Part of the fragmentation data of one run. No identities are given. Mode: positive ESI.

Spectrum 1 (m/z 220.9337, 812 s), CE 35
-----
90.976 / 100
110.104 / 32
142.155 / 38
150.100 / 33
-----

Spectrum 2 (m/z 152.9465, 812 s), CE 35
-----
57.058 / 37
65.057 / 30
88.990 / 63
102.021 / 70
107.000 / 100
120.032 / 33
126.054 / 50
130.016 / 70
-----

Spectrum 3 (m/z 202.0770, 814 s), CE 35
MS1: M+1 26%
-----
60.070 / 3
71.017 / 3
93.856 / 3
202.077 / 100
-----

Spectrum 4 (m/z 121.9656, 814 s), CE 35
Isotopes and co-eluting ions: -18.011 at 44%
-----
93.057 / 90
94.065 / 100
106.860 / 66
-----

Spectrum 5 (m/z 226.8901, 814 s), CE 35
-----
77.099 / 50
95.116 / 41
100.112 / 100
118.985 / 41
-----

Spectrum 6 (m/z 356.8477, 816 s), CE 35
-----
62.647 / 45
63.976 / 41
68.366 / 38
90.377 / 45
92.826 / 46
118.575 / 45
135.234 / 41
147.338 / 67
147.348 / 79
147.357 / 100
147.366 / 59
147.419 / 49
173.458 / 77
173.466 / 42
259.241 / 44
278.110 / 44
343.583 / 43
-----

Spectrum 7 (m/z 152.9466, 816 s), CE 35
-----
88.990 / 54
91.945 / 34
100.067 / 35
102.021 / 79
107.000 / 100
108.044 / 46
113.903 / 32
130.016 / 67
-----

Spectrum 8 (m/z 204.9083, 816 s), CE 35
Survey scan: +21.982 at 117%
-----
61.664 / 25
62.748 / 24
75.824 / 25
76.175 / 26
122.429 / 25
127.582 / 26
128.691 / 25
165.212 / 25
168.648 / 25
173.457 / 100
173.466 / 42
-----

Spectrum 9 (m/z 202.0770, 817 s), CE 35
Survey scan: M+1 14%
-----
102.091 / 4
141.138 / 3
168.107 / 3
202.077 / 100
-----

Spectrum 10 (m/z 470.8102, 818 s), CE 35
-----
118.095 / 84
121.031 / 88
302.688 / 100
304.778 / 92
-----

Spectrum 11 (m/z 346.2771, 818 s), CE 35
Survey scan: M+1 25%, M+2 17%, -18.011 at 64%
-----
75.026 / 76
93.036 / 100
117.072 / 38
215.142 / 16
286.218 / 29
304.229 / 94
-----

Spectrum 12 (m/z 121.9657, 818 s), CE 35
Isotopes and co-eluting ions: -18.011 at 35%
-----
62.929 / 67
80.049 / 63
82.098 / 64
86.040 / 59
86.959 / 59
93.057 / 100
94.065 / 68
-----

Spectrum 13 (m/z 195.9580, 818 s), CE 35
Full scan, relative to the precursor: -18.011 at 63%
-----
73.028 / 82
81.966 / 74
87.917 / 78
88.967 / 77
89.059 / 100
145.991 / 82
193.205 / 83
-----

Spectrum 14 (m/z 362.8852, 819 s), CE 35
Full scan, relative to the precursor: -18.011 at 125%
-----
63.012 / 10
63.132 / 10
77.147 / 11
120.791 / 11
173.462 / 100
211.486 / 11
231.423 / 11
273.329 / 10
293.613 / 10
-----

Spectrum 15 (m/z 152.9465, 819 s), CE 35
-----
63.984 / 38
88.990 / 86
102.021 / 77
107.000 / 92
109.879 / 40
130.016 / 100
-----

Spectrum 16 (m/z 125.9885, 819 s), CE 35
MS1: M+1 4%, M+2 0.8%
-----
53.038 / 4
56.049 / 2
56.964 / 63
71.012 / 4
80.049 / 2
81.033 / 3
84.959 / 100
102.970 / 22
120.980 / 6
125.986 / 3
-----

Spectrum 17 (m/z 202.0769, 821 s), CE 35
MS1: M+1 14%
-----
84.098 / 4
92.014 / 4
139.012 / 4
163.871 / 3
202.077 / 100
-----

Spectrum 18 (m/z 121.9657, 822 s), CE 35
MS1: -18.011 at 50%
-----
62.929 / 71
80.049 / 91
93.057 / 55
94.065 / 100
-----

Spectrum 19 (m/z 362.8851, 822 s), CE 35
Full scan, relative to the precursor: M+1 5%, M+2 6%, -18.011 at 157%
-----
64.133 / 16
76.551 / 18
83.149 / 18
117.922 / 16
120.964 / 18
160.102 / 17
173.463 / 100
200.619 / 18
264.611 / 19
-----

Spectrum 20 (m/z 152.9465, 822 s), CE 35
-----
88.990 / 46
102.021 / 40
107.000 / 61
108.043 / 51
130.016 / 100
150.949 / 41
-----

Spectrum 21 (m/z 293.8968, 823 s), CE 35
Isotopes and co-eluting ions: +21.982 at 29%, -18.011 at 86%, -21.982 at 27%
-----
64.487 / 52
68.562 / 48
75.272 / 49
116.407 / 46
123.557 / 52
147.333 / 50
147.344 / 65
147.352 / 84
147.362 / 100
147.370 / 89
147.380 / 64
161.686 / 53
173.459 / 88
188.244 / 51
237.814 / 51
262.176 / 50
-----

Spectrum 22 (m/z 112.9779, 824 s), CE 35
-----
50.982 / 40
70.065 / 52
71.951 / 100
92.066 / 52
92.958 / 47
96.080 / 71
104.062 / 44
-----

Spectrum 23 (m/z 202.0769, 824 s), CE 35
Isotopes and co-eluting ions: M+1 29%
-----
53.015 / 3
55.002 / 3
57.922 / 3
93.995 / 3
125.117 / 3
138.076 / 3
161.933 / 3
180.911 / 3
202.077 / 100
-----

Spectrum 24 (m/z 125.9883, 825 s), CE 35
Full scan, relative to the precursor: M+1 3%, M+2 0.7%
-----
53.038 / 3
56.964 / 51
71.012 / 2
84.959 / 100
102.970 / 11
125.986 / 3
-----

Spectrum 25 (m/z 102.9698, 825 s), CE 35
-----
56.964 / 28
77.954 / 18
86.060 / 100
100.876 / 19
-----

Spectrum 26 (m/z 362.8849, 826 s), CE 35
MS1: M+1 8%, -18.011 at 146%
-----
91.930 / 87
121.125 / 88
169.156 / 90
218.155 / 92
227.229 / 100
245.918 / 82
271.983 / 85
274.712 / 77
-----

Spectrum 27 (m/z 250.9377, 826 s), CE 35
-----
59.049 / 100
65.013 / 12
98.984 / 55
122.058 / 14
-----

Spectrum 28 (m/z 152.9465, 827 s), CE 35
-----
50.948 / 44
88.990 / 52
97.129 / 42
102.021 / 92
107.000 / 95
108.044 / 67
115.059 / 39
126.055 / 43
130.016 / 100
-----

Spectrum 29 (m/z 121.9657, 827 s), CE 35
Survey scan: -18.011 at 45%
-----
59.904 / 49
62.929 / 100
80.049 / 66
93.057 / 73
95.865 / 54
-----

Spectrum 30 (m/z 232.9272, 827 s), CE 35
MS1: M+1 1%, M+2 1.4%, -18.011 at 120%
-----
57.888 / 31
59.189 / 29
70.873 / 26
73.294 / 32
75.808 / 31
76.421 / 27
88.107 / 29
102.453 / 30
109.340 / 30
124.945 / 24
173.456 / 74
173.465 / 100
191.516 / 29
-----

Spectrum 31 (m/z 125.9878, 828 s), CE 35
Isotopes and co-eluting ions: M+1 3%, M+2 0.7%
-----
53.038 / 2
56.964 / 53
71.012 / 2
84.959 / 100
102.970 / 14
120.980 / 2
125.986 / 2
-----

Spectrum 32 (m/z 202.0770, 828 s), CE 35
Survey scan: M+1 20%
-----
81.898 / 3
99.915 / 3
102.091 / 4
175.131 / 3
189.019 / 3
202.077 / 100
-----

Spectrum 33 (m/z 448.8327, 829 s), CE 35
-----
78.974 / 33
79.086 / 32
105.068 / 36
188.917 / 69
197.202 / 38
206.928 / 100
224.938 / 72
298.208 / 33
305.888 / 37
336.885 / 96
342.213 / 38
344.986 / 34
-----

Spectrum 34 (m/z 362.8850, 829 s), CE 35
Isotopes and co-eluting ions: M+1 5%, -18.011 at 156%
-----
74.581 / 11
90.735 / 10
101.716 / 12
122.213 / 9
168.611 / 9
169.562 / 12
170.757 / 10
173.460 / 100
211.303 / 11
252.372 / 11
-----

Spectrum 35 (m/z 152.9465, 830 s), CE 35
-----
68.904 / 45
88.990 / 44
97.900 / 44
102.021 / 99
107.000 / 100
108.044 / 63
-----

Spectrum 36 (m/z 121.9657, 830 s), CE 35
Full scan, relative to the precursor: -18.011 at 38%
-----
67.100 / 47
80.049 / 52
93.057 / 77
94.065 / 100
103.955 / 53
105.048 / 58
-----

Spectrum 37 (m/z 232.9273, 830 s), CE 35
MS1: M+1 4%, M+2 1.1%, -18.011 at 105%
-----
69.956 / 75
87.082 / 78
87.119 / 72
215.080 / 100
-----

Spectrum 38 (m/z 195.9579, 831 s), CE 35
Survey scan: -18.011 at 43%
-----
80.557 / 13
92.827 / 13
94.711 / 14
95.715 / 13
109.054 / 14
111.466 / 13
121.120 / 16
173.455 / 41
173.464 / 100
-----

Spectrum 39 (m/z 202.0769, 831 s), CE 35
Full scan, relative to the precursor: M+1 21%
-----
59.862 / 3
67.611 / 3
81.810 / 3
82.041 / 3
90.057 / 3
109.523 / 3
114.350 / 3
173.463 / 14
202.077 / 100
-----

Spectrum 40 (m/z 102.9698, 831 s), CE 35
-----
56.964 / 33
85.907 / 16
86.060 / 100
96.382 / 17
-----

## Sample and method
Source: Homo sapiens
Instrument: Obitrap ID-X Tribrid
Decomposition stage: Fresh
Method: HILIC, positive ESI, metabolomics
Clinical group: deceased body donor
Material: tibial bone
Time: 2-10 days (fresh, pre-placement)
Data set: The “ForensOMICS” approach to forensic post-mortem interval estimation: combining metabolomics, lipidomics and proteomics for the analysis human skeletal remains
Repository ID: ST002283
